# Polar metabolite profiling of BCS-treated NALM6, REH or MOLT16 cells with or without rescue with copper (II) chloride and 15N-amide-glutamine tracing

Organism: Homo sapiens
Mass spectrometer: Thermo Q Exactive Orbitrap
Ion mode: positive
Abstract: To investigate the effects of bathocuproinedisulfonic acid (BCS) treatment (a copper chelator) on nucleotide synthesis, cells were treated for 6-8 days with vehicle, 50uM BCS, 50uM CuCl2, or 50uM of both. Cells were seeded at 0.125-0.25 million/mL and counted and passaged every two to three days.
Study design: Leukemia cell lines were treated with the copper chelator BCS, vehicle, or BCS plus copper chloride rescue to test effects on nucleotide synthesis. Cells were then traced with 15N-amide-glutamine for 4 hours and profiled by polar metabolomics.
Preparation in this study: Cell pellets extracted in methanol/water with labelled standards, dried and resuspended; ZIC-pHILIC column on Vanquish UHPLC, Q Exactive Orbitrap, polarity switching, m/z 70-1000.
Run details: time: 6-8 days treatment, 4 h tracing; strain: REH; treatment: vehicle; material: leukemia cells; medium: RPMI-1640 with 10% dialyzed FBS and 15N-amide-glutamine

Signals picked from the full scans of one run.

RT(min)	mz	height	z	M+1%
10.39	233.026	6.3e6	1	7
10.39	329.060	3.7e6	1	13
10.39	368.081	1.5e6	-	-
10.39	332.060	1.4e6	-	-
10.42	350.070	4.0e6	1	16
10.42	208.045	2.0e6	1	8
10.42	278.086	1.8e6	1	12
10.42	296.096	1.7e6	1	13
10.42	390.063	1.4e6	1	14
10.42	164.056	1.4e6	-	-
10.42	402.086	1.1e6	-	-
10.42	213.048	1.1e6	-	-
10.42	351.042	1.0e6	-	-
10.44	291.081	2.5e6	1	10
10.44	206.066	1.2e6	-	-
10.49	204.050	7.3e6	1	7
10.49	226.056	2.7e6	1	6
10.49	168.029	1.1e6	-	-
10.52	231.011	1.2e7	1	7
10.52	244.045	1.6e6	1	11
10.54	314.107	2.4e6	1	11
10.54	337.087	1.6e6	1	12
10.64	371.128	1.1e6	1	14
10.71	223.075	3.0e6	-	-
10.84	347.071	6.2e6	1	13
10.84	369.052	2.7e6	1	13
10.89	489.085	1.4e6	1	19
10.98	391.097	3.7e6	1	15
10.98	261.071	1.1e6	-	-
11.01	340.086	8.0e6	1	12
11.06	148.061	6.1e6	-	-
11.06	74.097	1.5e6	-	-
11.06	313.066	1.2e6	-	-
11.08	210.061	1.5e7	1	6
11.08	348.055	1.2e6	1	13
11.08	304.065	1.1e6	1	17
11.11	130.050	2.5e6	-	-
11.11	585.085	2.0e6	1	20
11.13	508.003	1.4e7	1	13
11.13	529.972	5.0e6	1	27
11.13	212.095	4.1e6	1	8
11.13	570.998	3.0e6	1	27
11.13	737.992	2.8e6	1	35
11.13	406.005	2.2e6	1	12
11.16	365.081	1.4e7	1	14
11.16	226.056	4.5e6	1	7
11.16	231.011	4.1e6	1	7
11.16	136.062	2.1e6	-	-
11.16	334.089	1.5e6	1	12
11.16	291.129	1.3e6	1	11
11.18	138.056	1.6e6	1	7
11.38	247.056	3.1e6	1	9
11.45	277.102	1.5e6	1	12
11.50	305.097	3.8e6	1	10
11.52	327.079	1.9e6	1	13
11.65	230.027	1.3e6	1	7
11.72	377.081	1.9e6	1	13
11.77	260.039	1.1e6	1	9
11.77	216.050	1.1e6	1	9
11.80	364.098	1.1e7	1	12
11.82	231.061	1.0e6	1	9
11.84	208.045	2.4e6	1	7
11.87	190.035	3.8e6	-	-
11.87	225.072	3.5e6	1	7
11.87	307.076	3.0e6	1	11
11.87	247.056	3.0e6	1	9
11.89	253.103	1.8e6	1	8
11.92	366.065	6.7e6	1	13
11.92	123.041	1.3e6	1	13
11.92	195.026	1.1e6	-	-
11.97	180.087	1.4e7	1	7
11.97	162.076	1.1e7	1	6
11.97	126.055	1.1e6	1	7
11.97	388.047	1.0e6	1	16
11.99	322.076	4.3e6	1	12
12.19	364.098	2.6e6	-	-
12.19	548.971	1.7e6	1	26
12.22	485.973	3.5e6	1	11
12.22	503.000	2.6e6	1	12
12.22	507.940	1.5e6	1	30
12.22	484.975	1.0e6	-	-
12.37	215.017	1.1e6	1	6
12.39	363.066	1.2e6	1	14
12.52	485.986	1.3e6	1	12
12.90	133.097	1.3e6	1	6
13.20	408.112	2.8e6	1	16
13.20	526.990	1.1e6	1	13
13.22	363.055	2.6e6	1	14
13.22	380.081	1.0e6	1	14
13.25	385.037	1.9e6	1	14
13.94	360.032	2.9e6	1	13
13.96	322.075	1.9e7	1	12
13.96	344.057	1.8e7	1	12
13.96	665.127	4.7e6	1	25
13.96	304.065	2.0e6	1	13
13.99	367.133	3.8e6	1	14
14.04	130.087	1.4e6	1	7
14.06	147.113	1.3e6	1	7
14.09	155.127	5.4e6	-	-
14.09	137.104	2.7e6	-	-
14.52	118.086	1.3e6	-	-
14.59	175.119	6.3e7	1	7
14.59	171.149	2.1e6	-	-
14.62	184.124	1.0e6	-	-
14.67	185.127	2.5e7	-	-
16.72	226.180	1.1e6	-	-
17.08	176.103	7.1e6	1	7
17.42	163.072	1.8e6	1	5
17.44	128.954	1.2e6	-	-
17.60	128.954	1.5e6	-	-
17.98	165.087	1.1e7	1	6
18.73	74.097	1.1e6	-	-
18.76	146.165	1.9e6	-	-
18.78	130.958	1.0e6	-	-
18.93	128.992	1.4e6	-	-
18.97	526.884	7.2e6	1	9
18.97	380.898	6.2e6	1	5
18.97	212.936	3.5e6	-	-
18.97	128.916	1.4e6	-	-
18.97	926.783	1.1e6	-	-
19.00	318.899	2.3e7	1	4
19.00	632.844	9.1e6	1	9
19.00	654.827	9.0e6	1	11
19.00	822.791	5.4e6	-	-
19.00	800.808	5.4e6	1	14
19.00	884.790	4.2e6	1	14
19.00	275.912	4.0e6	-	-
19.00	130.958	3.4e6	-	-
19.00	694.843	3.1e6	1	14
19.00	610.862	2.7e6	1	12
19.00	707.807	1.8e6	-	-
19.00	895.782	1.5e6	-	-
19.00	128.947	1.5e6	-	-
19.00	758.814	1.3e6	-	-
19.00	541.820	1.1e6	-	-
19.00	448.850	1.1e6	-	-
19.00	403.884	9.9e5	-	-
19.02	570.846	1.1e7	1	9
19.02	592.829	8.0e6	1	11
19.02	698.788	6.1e6	1	8
19.02	128.948	4.0e6	-	-
19.02	235.921	3.8e6	-	-
19.02	760.787	3.1e6	1	14
19.02	685.824	2.5e6	1	14
19.02	158.165	2.3e6	1	11
19.02	844.769	1.9e6	-	-
19.02	581.837	1.8e6	-	-
19.02	601.847	1.7e6	1	22
19.02	780.798	1.6e6	-	-
19.02	864.779	1.4e6	1	24
19.02	875.770	1.3e6	-	-
19.02	948.760	1.2e6	-	-
19.02	550.840	1.1e6	-	-
19.02	561.827	1.0e6	-	-
19.02	274.894	1.0e6	-	-
19.05	424.863	1.8e7	1	6
19.05	508.847	9.7e6	-	-
19.05	548.867	7.3e6	-	-
19.05	658.772	6.3e6	1	9
19.05	592.803	6.2e6	1	7
19.05	738.809	6.0e6	1	12
19.05	252.928	4.9e6	-	-
19.05	804.754	2.7e6	1	20
19.05	612.834	2.5e6	-	-
19.05	276.913	2.4e6	-	-
19.05	764.732	2.3e6	1	12
19.05	354.894	2.2e6	-	-
19.05	769.806	2.1e6	-	-
19.05	674.833	2.0e6	-	-
19.05	623.826	1.7e6	-	-
19.05	853.788	1.7e6	-	-
19.05	826.736	1.6e6	-	-
19.05	234.930	1.3e6	-	-
19.05	499.827	1.3e6	-	-
19.05	519.839	1.2e6	-	-
19.05	559.854	1.1e6	-	-
19.05	979.763	1.1e6	-	-
19.07	128.954	5.0e8	1	1
19.07	274.909	1.5e8	-	-
19.07	340.880	9.0e7	1	4
19.07	380.873	5.6e7	1	4
19.07	168.946	5.5e7	1	1
19.07	446.845	4.2e7	1	5
19.07	486.839	2.1e7	1	6
19.07	402.881	1.8e7	-	-
19.07	296.917	1.2e7	1	4
19.07	530.829	8.1e6	1	7
19.07	614.807	7.6e6	-	-
19.07	716.826	7.5e6	1	11
19.07	676.806	7.2e6	1	11
19.07	906.773	4.7e6	1	16
19.07	782.770	3.6e6	1	15
19.07	990.755	2.7e6	1	17
19.07	696.816	2.4e6	-	-
19.07	665.819	2.1e6	-	-
19.07	698.762	2.0e6	-	-
19.07	833.783	1.3e6	-	-
19.07	866.755	1.1e6	-	-
19.09	234.917	1.5e8	-	-
19.09	552.812	1.8e7	1	8
